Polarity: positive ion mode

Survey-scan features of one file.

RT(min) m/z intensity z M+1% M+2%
1.70 114.970 1.3e1 - - -
1.70 282.135 4.1e0 - - -
1.71 228.969 3.1e1 - - -
1.71 256.126 2.4e1 - - -
1.72 256.131 2.0e1 - - -
1.73 127.041 1.2e1 - - -
1.73 544.154 4.1e0 - - -
1.74 170.081 4.4e1 - - -
1.75 360.137 1.8e1 - - -
1.75 524.208 1.5e1 - - -
1.75 148.058 1.0e1 - - -
1.75 112.966 6.5e0 - - -
1.76 157.019 5.1e0 - - -
1.76 229.957 4.4e0 - - -
1.77 121.063 4.2e1 - - -
1.77 128.953 2.8e1 - - -
1.77 167.059 1.1e1 - - -
1.77 102.056 4.1e0 - - -
1.78 292.141 1.7e1 - - -
1.79 385.087 4.2e1 - - -
1.79 673.173 1.5e1 - - -
1.79 117.941 7.1e0 - - -
1.79 189.050 5.1e0 - - -
1.80 275.026 1.5e1 - - -
1.80 143.966 1.2e1 - - -
1.80 440.068 7.1e0 - - -
1.81 130.966 2.9e1 - - -
1.81 128.949 2.5e1 - - -
1.81 816.267 2.0e1 - - -
1.82 315.991 6.1e0 - - -
1.83 129.016 1.2e1 - - -
1.83 111.031 5.1e0 - - -
1.83 169.017 9.1e0 - - -
1.86 187.107 6.1e0 - - -
1.87 152.062 4.5e1 - - -
1.87 298.569 3.7e1 - - -
1.87 275.568 3.3e1 - - -
1.87 535.198 2.1e1 - - -
1.87 124.044 1.1e1 - - -
1.87 362.008 6.1e0 - - -
1.88 669.062 1.2e1 - - -
1.88 218.960 7.1e0 - - -
1.88 149.047 6.1e0 - - -
1.88 191.055 6.1e0 - - -
1.89 219.136 4.7e1 - - -
1.89 328.162 1.3e1 - - -
1.89 357.059 9.6e0 - - -
1.89 113.965 3.7e1 - - -
1.90 242.166 1.1e1 - - -
1.90 141.019 7.2e0 - - -
1.91 219.052 4.1e1 - - -
1.91 113.029 9.1e0 - - -
1.92 189.125 4.3e1 - - -
1.92 159.030 3.5e1 - - -
1.92 130.968 2.7e1 - - -
1.93 169.014 4.6e1 - - -
1.93 142.050 2.8e1 - - -
1.93 128.954 2.6e1 - - -
1.93 111.019 1.1e1 - - -
1.94 636.071 1.0e1 - - -
1.94 474.223 7.1e0 - - -
1.95 320.022 7.1e0 - - -
1.98 247.129 4.5e1 - - -
1.99 101.029 4.1e0 - - -
2.00 158.007 1.0e1 - - -
2.00 156.967 6.1e0 - - -
2.00 175.066 3.4e0 - - -
2.00 241.889 7.1e0 - - -
2.00 303.874 4.1e0 - - -
2.01 145.931 1.0e1 - - -
2.01 355.087 6.1e0 - - -
2.04 116.070 3.8e1 - - -
2.06 186.077 2.3e1 - - -
2.06 143.965 1.1e1 - - -
2.08 307.079 2.8e1 - - -
2.09 241.157 2.9e1 - - -
2.09 290.165 1.2e1 - - -
2.10 112.963 1.0e1 - - -
2.10 317.176 9.1e0 - - -
2.11 153.016 1.4e1 - - -
2.11 136.058 5.1e0 - - -
2.11 385.998 1.3e1 - - -
2.11 114.970 1.0e1 - - -
2.11 184.965 7.3e0 - - -
2.12 201.125 9.1e0 - - -
2.12 159.970 7.6e0 - - -
2.14 460.184 1.3e1 - - -
2.14 306.035 1.3e1 - - -
2.15 130.046 6.1e0 - - -
2.16 307.083 2.3e1 - - -
2.16 143.960 1.3e1 - - -
2.16 110.019 7.1e0 - - -
2.16 112.021 7.1e0 - - -
2.16 123.048 1.6e1 - - -
2.17 484.117 7.1e0 - - -
2.18 115.966 9.1e0 - - -
2.18 127.039 8.1e0 - - -
2.20 203.090 2.5e1 - - -
2.21 166.087 1.0e1 - - -
2.22 100.509 1.2e1 - - -
2.22 202.951 9.1e0 - - -
2.22 149.021 4.1e0 - - -
2.22 204.006 1.2e1 - - -
2.24 114.075 5.1e0 - - -
2.25 130.969 4.2e1 - - -
2.26 111.975 7.1e0 - - -
2.27 351.104 4.1e1 - - -
2.29 159.966 1.2e1 - - -
2.29 112.958 7.1e0 - - -
2.30 128.956 4.0e1 - - -
2.30 140.048 2.2e1 - - -
2.31 310.175 1.3e1 - - -
2.31 145.932 1.2e1 - - -
2.33 186.961 3.4e1 - - -
2.33 120.084 9.7e0 - - -
2.33 202.945 8.7e0 - - -
2.33 139.988 4.1e0 - - -
2.34 286.140 2.3e1 - - -
2.34 114.973 1.6e1 - - -
2.35 139.034 1.5e1 - - -
2.35 156.966 1.0e1 - - -
2.35 375.197 6.1e0 - - -
2.37 314.177 1.9e1 - - -
2.38 117.935 8.3e0 - - -
2.38 208.944 6.1e0 - - -
2.38 142.951 5.1e0 - - -
2.38 102.009 4.1e0 - - -
2.39 158.003 1.3e1 - - -
2.39 115.964 9.1e0 - - -
2.40 241.882 6.1e0 - - -
2.41 111.021 1.9e1 - - -
2.41 387.016 9.3e0 - - -
2.41 275.897 4.1e0 - - -
2.42 305.124 4.4e1 - - -
2.42 121.087 2.1e1 - - -
2.42 110.016 8.1e0 - - -
2.42 102.014 7.1e0 - - -
2.42 117.960 4.1e0 - - -
2.43 307.075 1.1e1 - - -
2.44 169.049 4.3e1 - - -
2.44 362.179 8.4e0 - - -
2.44 100.508 9.1e0 - - -
2.44 263.096 5.1e0 - - -
2.45 186.956 3.5e1 - - -
2.46 248.135 1.9e1 - - -
2.46 112.017 1.3e1 - - -
2.46 110.021 7.2e0 - - -
2.46 117.939 5.1e0 - - -
2.48 215.141 1.7e1 - - -
2.49 342.077 4.1e0 - - -
2.50 218.997 1.0e1 - - -
2.51 318.206 1.0e1 - - -
2.52 171.029 2.1e1 - - -
2.52 180.088 1.6e1 - - -
2.52 307.088 1.2e1 - - -
2.54 600.201 5.1e0 - - -
2.55 103.055 4.2e1 - - -
2.55 107.050 2.2e1 - - -
2.56 142.972 5.1e0 - - -
2.58 112.018 9.2e0 - - -
2.58 159.961 6.1e0 - - -
2.59 179.067 3.7e1 - - -
2.59 143.961 8.1e0 - - -
2.60 745.380 2.1e1 - - -
2.60 206.045 1.4e1 - - -
2.61 182.982 1.2e1 - - -
2.61 100.509 8.9e0 - - -
2.62 504.237 1.1e1 - - -
2.63 317.186 3.5e1 - - -
2.63 158.003 1.7e1 - - -
2.63 117.937 1.3e1 - - -
2.64 111.983 9.8e0 - - -
2.64 116.066 6.1e0 - - -
2.65 308.094 4.4e1 - - -
2.65 371.008 4.4e1 - - -
2.66 170.058 1.3e1 - - -
2.68 391.233 1.4e1 - - -
2.68 449.239 8.1e0 - - -
2.68 165.054 7.1e0 - - -
2.69 202.958 5.1e0 - - -
2.69 185.118 5.1e0 - - -
2.70 209.099 6.1e0 - - -
2.71 202.105 3.2e1 - - -
2.71 405.159 2.2e1 - - -
2.72 128.951 3.8e1 - - -
2.73 173.129 2.8e1 - - -
2.73 111.990 7.1e0 - - -
2.73 102.010 6.1e0 - - -
2.74 112.017 1.5e1 - - -
2.74 319.142 6.1e0 - - -
2.77 307.088 1.0e1 - - -
2.77 103.039 7.5e0 - - -
2.77 140.076 4.1e0 - - -
2.78 260.050 1.1e1 - - -
2.78 159.965 1.1e1 - - -
2.78 100.509 8.1e0 - - -
2.79 260.160 4.3e1 - - -
2.80 154.991 1.1e1 - - -
2.81 332.171 1.0e1 - - -
2.81 120.079 9.1e0 - - -
